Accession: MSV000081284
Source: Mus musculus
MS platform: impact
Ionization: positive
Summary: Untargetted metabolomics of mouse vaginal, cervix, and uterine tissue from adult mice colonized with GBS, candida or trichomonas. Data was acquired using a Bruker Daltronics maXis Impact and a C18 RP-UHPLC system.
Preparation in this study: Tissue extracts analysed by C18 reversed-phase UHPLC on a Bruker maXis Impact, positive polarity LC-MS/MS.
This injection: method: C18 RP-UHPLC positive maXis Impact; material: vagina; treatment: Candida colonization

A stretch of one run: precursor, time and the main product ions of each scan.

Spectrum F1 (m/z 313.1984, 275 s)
105.0268|1
149.0584|3
192.9125|1
260.9254|1
269.9184|1
270.9124|1
271.1499|12
272.1562|1
276.9083|1
278.9354|1
290.8984|1
294.9170|1
313.1986|100

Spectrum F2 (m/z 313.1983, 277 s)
149.0603|1
271.1509|11
272.1532|1
313.1981|100

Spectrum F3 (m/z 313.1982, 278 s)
271.1511|12
272.1541|1
313.1983|100

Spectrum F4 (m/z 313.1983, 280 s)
271.1509|12
272.1530|1
313.1983|100

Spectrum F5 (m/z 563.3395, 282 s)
387.8523|1
428.8513|1
446.8670|2
450.8384|1
461.3127|1
521.2937|2
522.2976|1
547.3485|1
561.2547|1
561.3338|1
563.3416|100

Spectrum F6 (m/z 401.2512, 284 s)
202.1042|2
293.9016|1
320.8842|1
330.8873|2
359.2041|10
369.1852|1
401.2514|100

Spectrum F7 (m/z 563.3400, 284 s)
87.0455|1
388.8914|1
521.2948|3
522.2887|1
547.3519|1
560.7571|1
561.2913|1
561.3424|1
563.3409|100

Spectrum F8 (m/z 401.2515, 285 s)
123.1165|1
202.1075|2
233.9348|1
299.9030|1
320.8927|2
329.8906|1
358.8638|2
359.2059|10
360.2102|2
401.2506|100

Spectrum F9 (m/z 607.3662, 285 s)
111.0435|1
155.0712|1
565.3141|2
605.2787|1
605.3128|1
605.7908|1
607.3671|100

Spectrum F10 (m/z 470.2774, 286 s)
397.8512|4
446.8578|10
467.2703|9
467.7680|11
470.2805|100

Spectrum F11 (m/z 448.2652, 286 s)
262.9207|5
368.8856|4
403.2300|5
445.2764|100
446.2816|26
448.2665|13

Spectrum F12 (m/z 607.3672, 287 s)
184.0717|1
565.3168|1
604.3022|1
607.3665|100
